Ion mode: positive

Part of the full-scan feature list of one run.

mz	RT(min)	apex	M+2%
112.520	11.52	1.5e1	-
113.970	11.53	4.3e1	-
532.362	11.53	2.3e1	-
169.984	11.55	1.1e1	-
482.345	11.55	5.1e0	-
577.245	11.56	6.1e0	-
130.973	11.57	1.6e1	-
580.291	11.57	1.4e1	-
107.074	11.57	7.1e0	-
313.908	11.57	5.1e0	-
201.011	11.58	1.1e1	-
102.136	11.58	6.1e0	-
158.967	11.58	3.5e1	-
128.958	11.58	1.9e1	-
145.969	11.58	1.3e1	-
149.958	11.58	5.1e0	-
144.992	11.58	5.1e0	-
353.275	11.59	4.4e1	-
558.173	11.59	1.0e1	-
115.969	11.61	3.0e1	-
141.000	11.61	2.3e1	-
467.134	11.61	6.1e0	-
507.283	11.62	2.2e1	-
111.525	11.63	2.7e1	-
155.006	11.63	2.4e1	-
280.239	11.63	1.2e1	-
166.009	11.64	5.1e0	-
480.342	11.64	5.1e0	-
524.318	11.65	8.1e0	-
163.998	11.65	5.1e0	-
597.324	11.66	1.6e1	-
102.098	11.66	1.6e1	-
100.015	11.66	1.1e1	-
489.270	11.67	2.7e1	-
452.249	11.67	1.3e1	-
288.640	11.67	6.8e0	-
186.976	11.68	2.7e1	-
579.286	11.69	2.0e1	-
101.076	11.69	1.5e1	-
102.034	11.69	7.8e0	-
169.983	11.69	7.1e0	-
143.968	11.70	2.8e1	-
165.992	11.70	1.3e1	-
472.275	11.70	6.1e0	-
127.968	11.71	4.1e0	-
184.990	11.72	3.9e1	-
261.228	11.72	1.4e1	-
114.019	11.72	5.6e0	-
113.019	11.73	2.1e1	-
115.968	11.74	2.2e1	-
179.001	11.75	4.6e0	-
313.284	11.75	4.1e0	-
128.960	11.75	2.1e1	-
142.995	11.75	1.5e1	-
494.331	11.75	5.7e0	-
335.265	11.76	3.0e1	-
100.514	11.77	3.5e1	-
130.972	11.77	1.6e1	-
139.994	11.78	3.9e1	-
279.239	11.78	3.8e1	-
184.994	11.80	3.1e1	-
102.132	11.80	6.4e0	-
140.957	11.80	5.3e0	-
597.323	11.80	1.4e1	-
145.961	11.80	9.0e0	-
101.514	11.81	1.1e1	-
101.014	11.82	8.1e0	-
243.211	11.82	4.6e0	-
113.971	11.83	4.0e1	-
142.999	11.84	1.1e1	-
149.963	11.84	5.1e0	-
101.011	11.85	8.1e0	-
496.350	11.86	1.6e1	-
117.966	11.86	9.2e0	-
159.976	11.86	8.0e0	-
138.981	11.86	7.3e0	-
523.272	11.86	7.1e0	-
184.990	11.87	3.3e1	-
572.442	11.87	2.1e1	-
165.996	11.87	1.4e1	-
102.094	11.87	1.3e1	-
156.994	11.87	7.1e0	-
158.971	11.88	3.8e1	-
528.424	11.88	2.9e1	-
533.382	11.88	1.0e1	-
367.375	11.88	7.1e0	-
110.523	11.88	4.1e0	-
108.967	11.89	4.1e0	-
529.413	11.90	7.1e0	-
109.524	11.90	5.1e0	-
484.390	11.91	3.9e1	-
485.399	11.91	1.5e1	-
499.399	11.91	5.1e0	-
314.236	11.91	6.1e0	-
113.968	11.92	3.9e1	-
313.245	11.92	2.5e1	-
423.340	11.92	2.5e1	-
100.013	11.92	1.0e1	-
102.038	11.92	5.1e0	-
454.373	11.93	2.8e1	-
